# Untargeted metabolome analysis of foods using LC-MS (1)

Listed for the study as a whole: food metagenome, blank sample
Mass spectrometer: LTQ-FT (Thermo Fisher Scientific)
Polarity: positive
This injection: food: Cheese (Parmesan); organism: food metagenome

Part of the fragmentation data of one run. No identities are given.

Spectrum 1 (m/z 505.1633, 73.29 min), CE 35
m/z 253.1675 (100.00) | 254.1575 (87.16) | 487.4474 (12.73) | 399.7053 (10.82) | 279.0995 (9.17) | 453.1841 (6.91) | 488.5171 (6.59) | 219.0215 (5.20) | 345.3179 (4.58).

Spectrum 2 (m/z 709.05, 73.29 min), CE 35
m/z 692.5856 (100.00) | 697.7562 (44.51) | 697.0264 (33.50) | 686.5684 (31.23) | 662.6230 (29.20) | 664.4883 (28.00) | 676.6889 (27.81) | 665.6147 (26.37) | 690.0485 (18.95) | 663.4462 (18.04).

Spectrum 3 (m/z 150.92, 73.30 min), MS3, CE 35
m/z 123.0424 (100.00) | 125.2975 (85.60).

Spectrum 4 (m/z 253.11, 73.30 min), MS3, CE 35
m/z 150.9532 (100.00) | 238.0624 (35.42) | 183.1549 (9.56) | 129.1950 (8.40) | 179.2221 (6.65) | 225.2303 (5.56) | 185.2929 (4.77) | 194.0002 (4.57).

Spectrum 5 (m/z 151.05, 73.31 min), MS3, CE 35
m/z 123.1281 (100.00) | 95.0223 (49.61).

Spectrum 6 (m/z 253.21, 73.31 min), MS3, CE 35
m/z 151.1169 (100.00) | 225.2305 (50.59) | 169.2258 (46.31) | 129.1184 (42.90).

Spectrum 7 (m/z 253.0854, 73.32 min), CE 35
m/z 150.9471 (100.00) | 238.0424 (19.42) | 151.9815 (17.57) | 225.1464 (10.12) | 239.1145 (4.88).

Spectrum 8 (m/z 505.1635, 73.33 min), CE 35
m/z 253.0898 (100.00).

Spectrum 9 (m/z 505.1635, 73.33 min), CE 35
m/z 254.1590 (100.00) | 253.2514 (61.62) | 271.1420 (11.61) | 459.3893 (8.45) | 309.2678 (7.63) | 442.1461 (7.34) | 227.2231 (5.98) | 487.9522 (5.67) | 200.2486 (4.43).

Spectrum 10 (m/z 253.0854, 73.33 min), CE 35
m/z 150.9936 (100.00) | 152.0121 (97.66) | 239.2162 (44.97) | 226.0049 (24.34) | 198.1799 (17.81) | 129.9948 (16.99) | 227.1461 (13.42) | 168.1456 (10.86) | 153.0480 (10.08) | 128.9694 (8.83).

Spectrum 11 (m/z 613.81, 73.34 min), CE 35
m/z 575.2235 (100.00) | 361.3472 (67.14) | 594.7957 (48.95) | 596.4088 (48.61) | 531.8054 (34.74) | 468.6893 (34.57) | 419.8418 (32.32) | 551.5258 (27.64) | 572.1068 (27.03) | 273.1490 (26.34).

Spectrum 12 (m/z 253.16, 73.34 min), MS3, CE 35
m/z 151.0699 (100.00) | 238.1476 (70.80) | 225.0708 (45.51) | 154.1960 (13.99) | 122.9763 (12.30) | 178.9249 (10.86) | 152.8275 (9.99) | 185.3395 (5.84) | 213.3653 (4.47).
